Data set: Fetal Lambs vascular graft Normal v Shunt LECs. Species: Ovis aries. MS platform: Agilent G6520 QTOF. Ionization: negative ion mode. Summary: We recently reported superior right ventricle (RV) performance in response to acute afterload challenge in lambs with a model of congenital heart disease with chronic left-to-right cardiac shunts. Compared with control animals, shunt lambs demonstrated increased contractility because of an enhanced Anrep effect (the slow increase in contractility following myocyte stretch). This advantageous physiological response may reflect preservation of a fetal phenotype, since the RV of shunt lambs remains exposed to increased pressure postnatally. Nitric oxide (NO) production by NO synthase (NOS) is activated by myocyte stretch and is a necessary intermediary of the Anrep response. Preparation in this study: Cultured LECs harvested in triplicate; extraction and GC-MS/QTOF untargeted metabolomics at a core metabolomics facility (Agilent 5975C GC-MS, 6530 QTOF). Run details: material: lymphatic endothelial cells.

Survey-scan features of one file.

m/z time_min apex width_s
328.984 11.36 2.5e3 46
204.970 11.37 3.6e3 78
824.723 11.39 3.5e3 56
310.933 11.39 2.7e3 64
434.856 11.41 2.5e3 72
270.943 11.47 3.4e3 79
314.965 11.52 2.7e3 15
162.971 11.54 3.4e3 6
181.006 11.62 2.7e3 50
612.794 11.64 4.2e3 68
506.831 11.66 4.6e3 76
400.866 11.69 1.8e4 67
294.903 11.71 2.1e4 100
220.999 11.71 6.6e3 9
440.859 11.72 5.6e3 71
347.884 11.72 2.8e3 44
188.939 11.74 3.7e4 130
334.895 11.81 1.2e4 82
228.931 11.92 1.2e4 118
206.972 11.97 5.3e3 128
223.042 11.97 2.5e3 26
195.051 12.02 3.1e3 16
162.969 12.11 2.6e3 27
192.993 12.14 3.4e3 7
116.962 12.57 3.8e3 174
178.978 12.61 2.6e3 134
122.967 12.89 1.1e4 112
220.989 12.94 7.8e3 44
206.972 12.94 3.8e3 24
154.947 13.22 3.9e3 77
206.998 13.34 4.0e3 14
728.043 13.46 3.2e3 25
605.997 13.46 2.7e3 35
724.074 13.47 7.8e3 22
584.014 13.47 5.6e3 20
746.056 13.47 2.5e3 23
706.037 13.49 1.0e4 15
707.053 13.49 2.8e3 20
684.082 13.52 2.1e4 19
578.009 13.52 4.1e3 18
